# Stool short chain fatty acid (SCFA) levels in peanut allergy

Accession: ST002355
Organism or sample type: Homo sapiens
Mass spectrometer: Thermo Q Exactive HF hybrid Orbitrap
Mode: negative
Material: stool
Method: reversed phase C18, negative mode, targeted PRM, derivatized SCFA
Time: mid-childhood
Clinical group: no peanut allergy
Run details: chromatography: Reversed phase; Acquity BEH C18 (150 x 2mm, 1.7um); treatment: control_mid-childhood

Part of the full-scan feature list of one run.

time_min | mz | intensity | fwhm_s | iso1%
9.80 | 295.0004 | 5.4e3 | 6 | -
9.80 | 245.0018 | 1.0e4 | 37 | -
9.80 | 207.9571 | 8.3e3 | 2 | -
9.80 | 197.0029 | 6.0e3 | 2 | -
9.80 | 364.8785 | 5.6e3 | 3 | -
9.81 | 234.0523 | 1.2e4 | 3 | -
9.81 | 277.0114 | 6.6e3 | 5 | -
9.81 | 493.2819 | 9.0e3 | 2 | -
9.81 | 282.9540 | 6.2e3 | 1 | -
9.81 | 230.9000 | 5.9e3 | 6 | -
9.82 | 234.9765 | 7.6e3 | 3 | -
9.82 | 382.9957 | 6.1e3 | 5 | -
9.82 | 173.0814 | 6.0e3 | 3 | -
9.82 | 435.0085 | 5.5e3 | 1 | -
9.82 | 224.9958 | 9.4e3 | 16 | -
9.82 | 174.9147 | 6.7e3 | 2 | -
9.83 | 343.9067 | 6.1e3 | 2 | -
9.83 | 247.9848 | 5.8e3 | 2 | -
9.84 | 443.0168 | 7.0e3 | 11 | -
9.84 | 406.0208 | 6.4e3 | 12 | -
9.84 | 431.0330 | 6.4e3 | 4 | -
9.84 | 184.8893 | 7.9e3 | 4 | -
9.84 | 312.1726 | 7.8e3 | 2 | -
9.84 | 326.0167 | 7.5e3 | 6 | -
9.84 | 495.0295 | 7.4e3 | 9 | -
9.84 | 230.9884 | 7.4e3 | 4 | -
9.84 | 409.0314 | 6.3e3 | 2 | -
9.85 | 234.9343 | 7.4e3 | 2 | -
9.85 | 171.0657 | 7.0e3 | 7 | -
9.85 | 365.0447 | 7.0e3 | 8 | -
9.85 | 343.8678 | 9.9e3 | 76 | -
9.85 | 375.8785 | 6.0e3 | 2 | -
9.85 | 377.0449 | 6.0e3 | 2 | -
9.86 | 271.0864 | 2.3e4 | 4 | -
9.86 | 316.0943 | 2.0e4 | 3 | -
9.86 | 235.9906 | 1.4e4 | 3 | -
9.86 | 309.0659 | 1.1e4 | 3 | -
9.86 | 392.0053 | 7.8e3 | 20 | -
9.86 | 318.8754 | 6.8e3 | 3 | -
9.86 | 259.9341 | 6.7e3 | 7 | -
9.86 | 163.9407 | 6.6e3 | 4 | -
9.86 | 242.9898 | 7.8e3 | 12 | -
9.86 | 236.9793 | 7.8e3 | 18 | -
9.86 | 166.0140 | 7.3e3 | 6 | -
9.86 | 219.8454 | 7.0e3 | 6 | -
9.86 | 187.8732 | 6.9e3 | 4 | -
9.86 | 314.8746 | 6.3e3 | 2 | -
9.86 | 312.2483 | 5.8e3 | 1 | -
9.86 | 388.0247 | 1.3e4 | 3 | -
9.86 | 174.9974 | 9.0e3 | 3 | -
9.86 | 200.9193 | 8.0e3 | 8 | -
9.86 | 219.0450 | 7.5e3 | 12 | -
9.86 | 435.0284 | 6.6e3 | 3 | -
9.86 | 249.9641 | 6.2e3 | 7 | -
9.86 | 298.8878 | 6.0e3 | 2 | -
9.86 | 168.0296 | 5.7e3 | 3 | -
9.86 | 329.0071 | 5.7e3 | 3 | -
9.87 | 170.9868 | 1.1e4 | 3 | -
9.87 | 197.0605 | 8.4e3 | 3 | -
9.87 | 425.0264 | 7.1e3 | 12 | -
9.87 | 219.8625 | 6.1e3 | 3 | -
9.87 | 277.0114 | 5.5e3 | 2 | -
9.87 | 160.8414 | 1.1e4 | 59 | -
9.87 | 249.0158 | 7.5e3 | 12 | -
9.87 | 305.0032 | 7.4e3 | 4 | -
9.87 | 212.9967 | 7.1e3 | 16 | -
9.87 | 429.0010 | 7.0e3 | 3 | -
9.87 | 282.9541 | 6.8e3 | 8 | -
9.87 | 207.0049 | 6.8e3 | 4 | -
9.87 | 443.8663 | 5.7e3 | 4 | -
9.87 | 219.0086 | 5.7e3 | 4 | -
9.88 | 190.9934 | 1.6e4 | 14 | -
9.88 | 365.1410 | 7.9e3 | 10 | -
9.88 | 233.9470 | 6.6e3 | 3 | -
9.88 | 434.9918 | 6.2e3 | 7 | -
9.88 | 361.0136 | 5.8e3 | 3 | -
9.88 | 176.9516 | 7.1e3 | 6 | -
9.88 | 187.0184 | 6.1e3 | 4 | -
9.88 | 209.9194 | 5.8e3 | 5 | -
9.89 | 273.0009 | 1.1e4 | 20 | -
9.89 | 295.0217 | 9.3e3 | 29 | -
9.89 | 251.0151 | 8.9e3 | 21 | -
9.89 | 247.9240 | 6.4e3 | 6 | -
9.89 | 228.9087 | 5.7e3 | 2 | -
9.89 | 254.9901 | 1.1e4 | 27 | -
9.89 | 405.0012 | 7.7e3 | 10 | -
9.89 | 379.0043 | 7.4e3 | 2 | -
9.89 | 173.0814 | 7.0e3 | 3 | -
9.89 | 289.0084 | 6.9e3 | 8 | -
9.89 | 213.1040 | 6.7e3 | 2 | -
9.89 | 439.0038 | 6.1e3 | 8 | -
9.90 | 311.8340 | 9.3e3 | 32 | -
9.90 | 254.8925 | 8.7e3 | 47 | -
9.90 | 234.9343 | 6.3e3 | 2 | -
9.90 | 216.0131 | 6.3e3 | 1 | -
9.90 | 257.0257 | 7.8e3 | 17 | -
9.91 | 234.1583 | 6.3e3 | 5 | -
9.91 | 318.8755 | 6.0e3 | 4 | -
9.91 | 299.1494 | 8.3e3 | 13 | -
9.91 | 359.9990 | 7.5e3 | 6 | -
